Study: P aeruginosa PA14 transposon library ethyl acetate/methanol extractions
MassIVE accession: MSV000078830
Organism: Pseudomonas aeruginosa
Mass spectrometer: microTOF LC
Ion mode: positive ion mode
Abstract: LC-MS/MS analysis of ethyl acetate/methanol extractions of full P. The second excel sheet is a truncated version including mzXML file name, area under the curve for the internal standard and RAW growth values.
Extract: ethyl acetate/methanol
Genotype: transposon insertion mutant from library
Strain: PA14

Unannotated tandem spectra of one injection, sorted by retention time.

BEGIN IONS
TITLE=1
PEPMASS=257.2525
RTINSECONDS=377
203.086 66
199.064 57
197.081 57
186.060 76
175.064 100
174.091 43
159.057 48
158.063 53
146.062 84
67.056 59
END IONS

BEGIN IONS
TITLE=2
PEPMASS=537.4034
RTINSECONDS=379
407.269 43
369.205 45
343.126 55
275.252 48
258.183 50
199.172 100
159.073 55
END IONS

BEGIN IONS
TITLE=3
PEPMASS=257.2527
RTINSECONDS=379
228.102 43
223.095 28
207.066 29
202.088 37
187.056 29
186.055 70
175.061 100
147.073 29
146.059 75
97.098 44
END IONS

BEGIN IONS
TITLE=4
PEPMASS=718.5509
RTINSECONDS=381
579.521 14
578.532 24
577.516 100
576.510 24
575.499 29
309.291 7
282.288 8
265.250 27
155.007 10
81.071 9
END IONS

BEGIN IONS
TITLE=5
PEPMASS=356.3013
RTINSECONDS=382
354.275 100
335.015 40
286.187 43
284.196 57
185.100 45
159.069 64
145.054 53
85.102 79
END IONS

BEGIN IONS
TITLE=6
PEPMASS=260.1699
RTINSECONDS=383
258.153 14
200.108 8
188.066 15
186.059 13
176.068 20
175.061 100
174.046 12
159.067 14
147.067 19
146.060 33
END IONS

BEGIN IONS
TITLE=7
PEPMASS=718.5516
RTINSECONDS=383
579.521 8
578.521 41
577.516 100
576.510 8
575.499 32
339.287 9
313.267 8
265.252 14
239.233 8
81.071 7
END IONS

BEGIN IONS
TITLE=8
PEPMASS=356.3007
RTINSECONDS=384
356.297 100
354.278 15
272.235 7
184.077 10
174.082 7
172.073 13
159.072 7
132.078 7
121.108 6
106.103 7
END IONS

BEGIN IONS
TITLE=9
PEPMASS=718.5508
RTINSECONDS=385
578.526 35
577.518 100
576.503 20
575.500 28
339.296 11
308.299 12
282.280 10
265.252 18
239.241 9
85.096 6
END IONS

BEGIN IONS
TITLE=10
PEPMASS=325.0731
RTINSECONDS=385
191.037 13
190.032 100
173.041 12
172.044 32
164.022 8
162.044 11
146.024 14
129.055 8
100.021 9
88.049 9
END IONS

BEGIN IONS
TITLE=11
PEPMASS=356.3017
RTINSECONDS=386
354.275 100
269.037 36
185.082 40
181.098 26
172.075 54
159.069 36
END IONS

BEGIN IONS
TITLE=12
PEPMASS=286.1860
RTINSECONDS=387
212.113 9
200.071 12
188.073 42
187.056 11
186.058 100
175.064 65
174.056 25
159.067 13
147.067 21
146.058 9
END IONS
